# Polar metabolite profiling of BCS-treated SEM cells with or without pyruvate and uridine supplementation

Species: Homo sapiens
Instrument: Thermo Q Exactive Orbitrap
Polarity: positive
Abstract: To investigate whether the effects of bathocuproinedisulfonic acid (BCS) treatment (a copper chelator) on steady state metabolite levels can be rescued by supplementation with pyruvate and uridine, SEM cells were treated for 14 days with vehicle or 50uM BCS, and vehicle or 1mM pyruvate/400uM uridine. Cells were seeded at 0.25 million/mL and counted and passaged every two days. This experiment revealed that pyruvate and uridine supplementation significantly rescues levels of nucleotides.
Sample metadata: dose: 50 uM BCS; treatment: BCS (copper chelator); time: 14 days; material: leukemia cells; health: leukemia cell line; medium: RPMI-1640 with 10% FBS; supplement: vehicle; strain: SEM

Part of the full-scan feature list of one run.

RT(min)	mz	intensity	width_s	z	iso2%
1.72	577.515	1.5e6	7	1	9
1.72	385.271	1.3e6	6	1	-
1.72	766.552	9.1e5	5	-	-
1.72	884.535	8.1e5	5	-	-
1.72	885.539	7.8e5	6	-	-
1.72	886.547	7.7e5	6	-	-
1.74	904.583	8.5e6	7	1	20
1.74	790.552	7.9e6	9	1	25
1.74	627.529	6.8e6	7	1	13
1.74	887.555	2.9e6	7	1	23
1.74	838.548	2.0e6	9	1	-
1.74	788.536	1.6e6	7	1	-
1.74	812.537	1.6e6	9	1	-
1.74	836.533	1.6e6	7	1	-
1.74	840.563	1.5e6	9	1	18
1.74	902.567	1.5e6	7	1	-
1.74	762.520	1.2e6	7	1	46
1.74	605.548	1.1e6	9	1	-
1.74	625.513	1.1e6	7	1	-
1.74	814.550	9.3e5	6	1	-
1.74	869.363	8.0e5	7	1	-
1.76	902.386	3.1e6	6	1	-
1.76	674.278	2.6e6	7	1	-
1.76	885.359	2.5e6	7	1	-
1.76	538.519	1.9e6	7	1	-
1.76	663.449	1.4e6	7	1	-
1.76	520.507	9.0e5	7	1	-
1.76	658.287	8.1e5	7	-	-
1.76	918.365	7.4e5	6	-	-
1.76	901.338	7.2e5	4	-	-
1.76	748.516	7.0e5	10	-	-
1.79	768.543	1.3e7	13	1	20
1.79	391.282	1.0e7	9	1	-
1.79	766.528	6.1e6	10	1	-
1.79	752.548	5.9e6	13	1	17
1.79	724.521	5.8e6	10	1	12
1.79	750.532	3.6e6	10	1	-
1.79	90.065	1.6e6	4	-	-
1.79	84.619	1.5e6	6	-	-
1.79	740.516	1.2e6	9	1	-
1.79	684.195	1.2e6	6	1	41
1.79	87.510	1.1e6	6	-	-
1.79	676.293	1.0e6	7	-	-
1.79	654.327	1.0e6	10	1	-
1.79	87.622	8.1e5	6	-	-
1.79	680.472	8.0e5	7	1	-
1.81	834.594	1.0e7	10	1	-
1.81	832.579	8.0e6	10	1	-
1.81	794.597	5.8e6	10	1	-
1.81	766.564	4.7e6	10	1	-
1.81	149.023	3.3e6	10	1	-
1.81	858.589	3.2e6	10	1	-
1.81	796.575	3.1e6	13	1	-
1.81	856.574	2.7e6	10	1	-
1.81	794.560	2.4e6	12	1	-
1.81	792.582	2.2e6	10	1	-
1.81	830.562	2.0e6	10	1	-
1.81	89.841	2.0e6	10	-	-
1.81	860.605	1.8e6	10	1	-
1.81	854.558	1.7e6	10	1	-
1.81	822.593	1.1e6	10	1	-
1.81	780.580	1.1e6	16	1	-
1.81	778.565	1.0e6	12	1	-
1.81	89.953	9.3e5	10	-	-
1.81	716.516	8.5e5	12	1	-
1.81	824.608	8.5e5	9	1	-
1.84	786.592	5.9e7	13	1	-
1.84	810.592	4.4e7	10	1	23
1.84	808.577	4.0e7	10	1	-
1.84	758.559	3.1e7	12	1	-
1.84	782.560	3.0e7	10	1	-
1.84	784.575	1.6e7	10	1	-
1.84	746.563	1.0e7	15	1	16
1.84	806.562	9.6e6	10	1	-
1.84	836.604	9.5e6	12	1	-
1.84	442.035	9.3e6	7	1	7
1.84	768.580	6.3e6	10	1	20
1.84	744.548	5.7e6	13	1	-
1.84	780.544	5.5e6	10	1	-
1.84	772.575	5.4e6	12	1	-
1.84	774.591	4.8e6	15	1	12
1.84	718.567	3.7e6	13	1	-
1.84	756.543	3.6e6	12	1	-
1.84	796.612	3.5e6	13	1	13
1.84	87.399	2.8e6	10	-	-
1.84	399.248	2.4e6	10	1	-
1.84	744.584	2.4e6	13	-	-
1.84	90.065	2.0e6	7	-	-
1.84	84.284	1.5e6	10	-	-
1.84	86.951	1.5e6	9	-	-
1.84	800.607	1.5e6	10	1	-
1.84	754.527	1.5e6	10	1	-
1.84	87.510	1.4e6	9	-	-
1.84	798.591	1.3e6	12	1	-
1.84	772.611	1.2e6	15	1	-
1.84	804.545	1.0e6	10	1	-
1.84	90.177	1.0e6	9	-	-
1.84	742.531	9.3e5	13	1	-
1.84	692.550	9.0e5	12	1	-
1.84	702.533	8.9e5	9	-	-
1.84	81.505	8.1e5	9	-	-
1.84	87.062	7.8e5	9	-	-
1.84	312.325	6.8e5	10	-	-
1.86	760.575	1.0e8	13	1	14
1.86	732.547	3.8e7	10	1	-
1.86	788.606	3.5e7	16	1	11
1.86	376.257	1.7e7	9	1	3
1.86	706.531	8.2e6	12	1	10
1.86	105.033	8.1e6	4	1	-
1.86	118.065	5.9e6	6	-	-
1.86	730.532	5.3e6	12	1	-
1.86	84.508	5.0e6	12	-	-
1.86	746.600	4.6e6	13	1	14
1.86	474.007	3.9e6	10	1	13
1.86	718.531	2.5e6	13	1	-
1.86	84.620	2.4e6	10	-	-
1.86	704.516	2.2e6	10	1	-
1.86	401.204	2.1e6	7	1	-
1.86	81.394	1.9e6	10	-	-
1.86	716.551	1.5e6	12	1	-
1.86	87.623	1.4e6	13	-	-
1.86	776.570	1.2e6	7	-	-
1.86	124.999	1.2e6	15	-	-
1.86	470.066	1.2e6	13	-	-
1.86	446.990	9.1e5	9	1	-
1.86	690.535	8.6e5	9	-	-
1.86	87.734	7.1e5	9	-	-
1.86	700.564	7.1e5	12	-	-
1.86	84.396	7.0e5	9	-	-
1.86	275.112	6.9e5	6	-	-
1.86	512.413	6.8e5	9	-	-
1.86	466.173	6.7e5	10	-	-
1.89	163.075	5.7e7	12	1	-
1.89	393.284	3.9e7	9	1	3
1.89	343.152	2.5e7	9	1	3
1.89	360.178	1.3e7	10	1	2
1.89	184.073	5.1e6	16	1	-
1.89	434.310	4.2e6	9	1	-
1.89	267.171	2.6e6	9	1	-
1.89	352.158	2.4e6	9	1	-
1.89	441.124	1.9e6	12	1	-
1.89	475.085	1.7e6	12	1	40
1.89	720.546	1.6e6	15	1	-
1.89	84.506	8.3e5	4	-	-
1.89	78.173	6.9e5	6	-	-
1.89	774.626	6.6e5	13	1	-
1.91	149.059	2.7e8	10	1	1
1.91	315.121	1.1e8	10	1	2
1.91	332.147	8.4e7	10	1	2
1.91	150.063	2.8e7	10	1	-
1.91	77.038	2.7e6	10	-	-
1.91	745.588	1.3e6	13	-	-
1.91	373.173	1.2e6	10	1	-
1.91	329.003	1.1e6	9	-	-
1.91	453.366	9.8e5	13	1	-
1.91	376.173	8.0e5	10	1	-
1.91	811.660	7.5e5	16	1	-
1.91	368.262	6.9e5	7	-	-
1.93	311.184	4.0e6	9	1	-
1.93	701.551	2.9e6	12	1	-
1.93	675.534	1.4e6	13	1	-
1.93	327.006	1.1e6	12	-	-
1.93	171.137	1.0e6	12	-	-
1.96	703.567	2.8e7	15	1	11
1.96	862.616	1.8e6	19	1	-
1.96	337.102	1.6e6	12	1	-
1.96	78.174	1.4e6	10	-	-
1.96	218.138	1.3e6	9	-	-
1.96	731.600	1.2e6	19	1	-
1.96	293.195	9.0e5	7	-	-
1.96	149.067	8.1e5	9	-	-
1.96	689.551	7.6e5	13	1	-
1.98	358.366	1.0e6	13	-	-
1.98	717.584	7.3e5	16	-	-
2.01	228.195	7.9e6	10	1	-
2.01	239.127	5.6e6	9	1	-
2.01	309.226	2.4e6	7	1	-
2.01	813.676	2.0e6	25	1	-
2.01	192.138	1.7e6	7	-	-
2.01	158.153	7.3e5	10	-	-
2.01	235.153	7.0e5	6	-	-
2.01	326.252	6.5e5	6	-	-
2.03	264.078	4.9e6	9	1	33
2.03	296.130	9.9e5	12	1	-
2.03	214.180	9.6e5	10	-	-
2.03	299.231	6.9e5	9	-	-
2.06	524.370	3.8e6	10	1	6
2.06	272.221	1.6e6	9	1	-
2.06	254.211	1.4e6	9	1	-
2.06	217.106	1.3e6	9	-	-
2.06	242.174	1.1e6	9	-	-
2.06	295.210	1.1e6	7	-	-
2.06	356.012	8.5e5	7	-	-
2.08	335.104	1.6e7	9	1	-
2.08	160.042	1.3e7	9	1	5
2.08	176.070	5.5e6	9	1	-
2.08	251.184	5.0e6	7	1	-
2.08	211.096	2.1e6	9	-	-
2.08	178.122	1.4e6	101	1	-
2.08	522.354	1.3e6	10	1	-
2.08	163.132	9.2e5	7	-	-
2.08	357.086	9.0e5	7	-	-
2.08	352.130	6.6e5	9	-	-
2.11	496.338	2.3e6	10	1	-
2.11	250.062	1.0e6	9	-	-
2.11	240.195	6.6e5	7	-	-
2.13	216.195	2.5e6	7	1	-
2.13	564.355	1.6e6	9	1	-
2.13	608.383	8.8e5	9	1	-
2.16	520.331	2.8e6	9	1	-
2.16	237.169	1.5e6	7	1	-
2.16	309.125	1.0e6	7	1	-
2.18	226.179	7.7e7	7	1	1
2.18	244.190	4.7e7	7	1	1
2.18	476.304	4.7e6	7	1	-
2.18	198.185	3.4e6	7	1	-
2.18	266.172	2.1e6	7	-	-
2.18	208.169	1.9e6	7	1	19
2.18	287.232	1.3e6	9	1	-
2.18	163.148	1.1e6	7	-	-
2.18	181.158	9.5e5	7	-	-
2.18	180.101	8.3e5	9	-	-
2.18	227.164	7.9e5	7	-	-
2.21	228.159	7.4e6	7	1	-
2.21	432.277	6.6e6	7	1	-
2.21	180.174	2.8e6	7	1	-
2.21	302.242	1.6e6	7	1	-
2.21	236.047	1.0e6	7	-	-
2.21	243.206	6.9e5	7	-	-
2.23	459.066	1.1e7	9	1	7
2.23	388.252	7.6e6	6	1	-
2.23	193.143	2.1e6	7	1	-
2.23	343.293	1.6e6	9	1	-
2.26	135.101	1.5e6	7	-	-
2.28	212.164	1.2e7	7	1	-
2.28	344.226	7.7e6	7	1	-
2.28	230.174	5.7e6	7	1	-
2.28	327.199	1.2e6	7	-	-
2.28	184.169	8.2e5	7	-	-
2.31	300.200	8.0e6	6	1	4
2.31	283.174	5.0e6	6	1	-
2.31	222.031	3.4e6	6	1	37
2.31	427.093	1.2e6	7	1	-
2.31	190.118	1.1e6	6	-	-
2.33	239.148	2.8e7	6	1	1
2.33	192.159	1.4e7	7	1	3
2.33	256.175	7.0e6	6	1	17
2.33	198.148	5.2e6	6	1	-
2.33	445.050	3.0e6	6	1	-
2.33	238.082	2.3e6	6	1	-
2.33	216.159	1.9e6	7	-	-
2.33	400.241	1.3e6	6	-	-
2.33	196.096	1.0e6	7	-	-
2.33	365.006	7.8e5	4	-	-
2.33	240.159	7.0e5	6	-	-
2.36	521.082	4.7e6	7	1	7
2.36	431.034	9.7e5	7	1	-
2.36	133.086	8.8e5	11	-	-
2.38	195.122	1.8e7	14	1	1
2.38	212.149	1.0e6	14	-	-
2.51	114.091	3.7e6	14	1	-
2.53	167.081	2.9e6	15	1	-
2.66	138.091	2.1e6	12	1	-
2.66	172.133	9.3e5	21	1	-
2.73	151.096	8.7e6	15	1	1
2.76	168.123	2.4e6	15	1	-
2.88	304.298	1.3e6	23	1	-
2.88	522.085	8.0e5	27	-	-
2.96	166.097	4.0e6	33	1	-
2.96	183.076	1.0e6	8	-	-
2.99	102.055	1.1e6	9	-	-
3.01	155.081	8.1e5	14	1	-
3.01	144.982	7.6e5	48	-	-
3.11	123.055	4.1e6	11	1	-
3.11	417.019	1.6e6	23	1	8
3.19	246.169	6.8e5	23	1	-
3.29	170.117	1.1e6	35	1	-
3.31	171.112	1.5e6	53	-	-
3.39	910.843	6.9e5	22	1	37
3.41	482.903	1.4e6	31	-	-
3.46	311.072	2.0e6	16	1	3
3.49	252.108	6.8e5	16	1	7
3.51	289.091	1.8e7	18	1	2
3.54	127.039	1.2e7	18	1	1
3.54	185.092	5.7e6	19	1	1
3.54	101.071	2.6e6	13	1	-
3.54	878.868	2.4e6	19	1	30
3.56	466.905	3.1e6	28	1	-
3.58	450.931	1.0e7	25	1	12
3.58	873.913	1.6e6	24	1	35
3.61	170.081	4.3e6	13	1	-
3.68	477.948	4.7e6	59	1	17
3.71	232.153	2.7e6	24	1	-
3.88	410.938	1.1e6	72	-	-
3.93	447.971	1.0e7	73	-	-
3.93	257.076	4.9e6	62	-	-
3.93	199.026	6.8e5	19	1	32
4.05	180.086	1.5e6	26	1	-
4.15	445.975	8.0e7	73	1	-
4.15	448.974	1.6e6	73	1	5
4.27	118.086	8.5e5	10	-	-
4.34	137.065	8.0e5	6	-	-
4.39	118.086	8.0e5	7	-	-
4.44	114.091	7.0e5	19	-	-
4.47	136.061	2.3e7	16	1	-
4.56	114.066	2.5e6	7	-	-
4.56	210.133	9.8e5	19	1	-
4.64	114.066	3.3e6	7	1	-
4.64	117.085	1.9e6	16	-	-
4.64	289.054	1.3e6	21	1	-
4.73	187.180	6.8e5	13	1	-
4.81	166.086	9.7e5	6	-	-
4.86	148.060	1.0e6	50	-	-
4.93	166.086	5.3e6	7	-	-
5.00	88.075	1.5e6	10	1	-
5.12	175.110	1.9e6	19	-	-
5.15	176.113	2.3e7	20	-	-
5.15	166.086	1.3e7	19	1	1
5.15	129.104	1.2e7	20	-	-
5.15	120.080	5.4e6	19	1	-
5.15	128.101	8.6e5	19	-	-
5.22	220.117	3.7e6	79	-	-
5.25	130.159	2.9e6	12	1	-
5.37	158.117	4.8e6	13	1	-
5.37	140.107	8.4e5	12	1	-
5.44	132.101	1.1e6	4	-	-
5.51	139.119	3.5e6	6	-	-
5.54	414.032	8.3e5	73	1	-
5.59	92.110	1.3e6	7	-	-
5.61	414.003	1.5e8	69	1	8
5.61	809.971	1.1e7	67	1	23
5.61	378.966	1.6e6	73	-	-
5.64	132.102	1.3e7	9	-	-
5.64	139.119	8.5e6	7	-	-
5.71	353.114	5.7e6	7	1	4
5.73	92.110	3.0e6	7	-	-
5.73	415.095	7.8e5	10	1	-
5.73	144.982	7.1e5	139	-	-
5.73	528.073	6.9e5	15	1	-
5.76	132.102	2.6e7	12	1	-
5.76	139.119	1.7e7	12	-	-
5.76	364.987	1.5e6	79	-	-
5.78	86.096	5.9e6	10	-	-
5.78	351.008	1.1e6	84	-	-
5.78	367.003	7.0e5	12	1	10
5.78	336.022	6.7e5	27	-	-
5.81	301.047	2.4e6	13	1	5
5.81	168.011	1.8e6	21	1	5
5.83	127.061	1.3e7	12	1	-
5.83	212.095	5.2e6	56	1	-
5.83	337.029	4.5e6	25	1	8
5.83	418.959	4.4e6	16	1	9
5.83	814.926	2.0e6	21	1	24
5.83	120.065	1.6e6	6	-	-
5.83	319.018	1.3e6	24	-	-
5.86	434.932	9.9e5	24	1	14
5.88	204.122	4.9e6	19	1	-
5.88	112.050	6.9e5	13	-	-
5.93	132.102	2.1e7	6	-	-
5.93	120.065	3.1e6	6	-	-
5.98	136.061	9.3e5	70	-	-
6.00	102.055	2.2e6	9	-	-
6.00	171.112	1.6e6	65	1	-
6.05	118.086	4.3e7	16	1	-
6.05	132.102	4.1e7	7	1	-
6.05	86.096	1.3e7	19	-	-
6.08	139.119	2.7e7	19	1	1
6.08	92.110	6.2e6	18	-	-
6.08	138.115	9.2e5	18	-	-
6.13	132.102	3.7e7	9	1	1
6.13	87.099	7.2e5	18	-	-
6.15	133.072	8.1e5	13	-	-
6.20	102.055	6.8e6	10	-	-
6.25	130.159	1.5e6	30	1	-
6.28	120.065	6.2e6	36	1	-
6.35	102.055	8.4e6	16	1	1
6.40	188.070	7.2e6	18	1	-
6.40	205.097	6.2e6	18	1	-
6.42	150.058	1.2e7	18	1	5
6.42	158.067	1.2e6	18	-	-
6.45	156.072	2.5e7	18	-	-
6.45	138.048	8.3e6	21	1	4
6.45	133.031	4.7e6	19	1	4
6.45	109.063	1.3e6	18	-	-
6.45	155.068	1.1e6	21	-	-
6.45	104.053	7.2e5	18	-	-
6.62	414.004	1.4e7	6	1	8
6.62	337.029	5.7e6	6	1	8
6.62	418.959	4.9e6	6	1	7
6.62	132.102	3.5e6	6	1	-
6.62	139.119	2.2e6	6	-	-
6.62	814.927	2.0e6	6	1	24
6.62	168.011	1.6e6	6	1	-
6.62	319.019	1.6e6	6	1	8
6.62	367.003	1.4e6	6	-	-
6.62	434.933	9.9e5	7	1	11
6.62	86.096	9.1e5	6	-	-
6.62	247.092	8.1e5	6	-	-
6.62	233.076	7.4e5	6	-	-
6.62	185.092	6.7e5	61	-	-
